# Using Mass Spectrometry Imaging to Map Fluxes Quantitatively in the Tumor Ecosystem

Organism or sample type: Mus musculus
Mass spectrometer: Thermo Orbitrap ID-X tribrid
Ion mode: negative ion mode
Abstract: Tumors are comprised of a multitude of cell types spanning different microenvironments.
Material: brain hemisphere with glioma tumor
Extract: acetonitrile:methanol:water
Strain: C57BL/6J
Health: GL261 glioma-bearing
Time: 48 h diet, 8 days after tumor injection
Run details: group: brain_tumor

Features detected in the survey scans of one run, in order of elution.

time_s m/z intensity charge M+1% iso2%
933 274.882 1.1e4 - - -
933 572.811 4.2e3 - - -
933 74.994 2.1e3 - - -
933 549.850 1.9e3 - - -
935 194.906 3.1e4 - - -
935 133.014 7.2e3 - - -
935 195.906 4.3e3 - - -
935 272.883 4.3e3 - - -
935 75.962 3.7e3 - - -
935 154.947 3.7e3 - - -
935 117.929 2.9e3 - - -
935 179.056 2.1e3 - - -
935 403.832 1.5e3 - - -
937 88.040 6.7e3 - - -
937 92.025 5.5e3 - - -
937 351.311 1.6e3 - - -
939 94.993 2.3e4 - - -
939 144.975 6.4e3 - - -
939 127.015 1.7e3 - - -
941 85.030 4.7e3 - - -
941 96.960 4.1e3 - - -
941 74.991 2.6e3 - - -
941 96.009 2.2e3 - - -
943 87.009 7.0e3 - - -
943 121.041 3.5e3 - - -
943 115.040 2.4e3 - - -
945 548.867 1.2e4 - - -
945 114.936 3.1e3 - - -
945 256.947 2.3e3 - - -
945 142.051 2.1e3 - - -
945 570.833 1.8e3 - - -
945 129.019 1.6e3 - - -
947 526.885 1.0e4 - - -
947 134.047 5.6e3 - - -
947 125.899 4.0e3 - - -
947 158.950 4.0e3 - - -
947 87.045 2.1e3 - - -
947 179.056 2.1e3 - - -
947 109.041 2.1e3 - - -
947 560.839 1.7e3 - - -
949 216.922 2.0e3 - - -
953 123.902 1.9e4 - - -
953 133.014 6.8e3 - - -
953 144.975 5.1e3 - - -
955 166.054 7.5e3 - - -
955 172.958 6.5e3 - - -
955 154.947 4.1e3 - - -
955 93.009 3.8e3 - - -
